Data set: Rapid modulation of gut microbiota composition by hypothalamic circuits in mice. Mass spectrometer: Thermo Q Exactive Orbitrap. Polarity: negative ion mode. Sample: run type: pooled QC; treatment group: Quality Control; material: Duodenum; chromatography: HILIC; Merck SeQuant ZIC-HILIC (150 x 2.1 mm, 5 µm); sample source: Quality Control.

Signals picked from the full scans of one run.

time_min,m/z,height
32.33,121.042,3.1e4
32.33,229.017,2.9e4
32.33,390.855,2.3e4
32.33,182.963,2.2e4
32.39,68.996,9.2e5
32.39,182.922,7.7e4
32.39,337.206,2.8e4
32.49,176.844,2.3e4
32.49,350.126,2.2e4
32.55,146.961,5.7e4
32.55,94.012,2.7e4
32.55,90.986,2.4e4
32.55,87.004,2.4e4
32.55,179.022,2.3e4
32.60,82.972,5.0e5
32.60,146.961,5.1e4
32.71,91.028,1.2e5
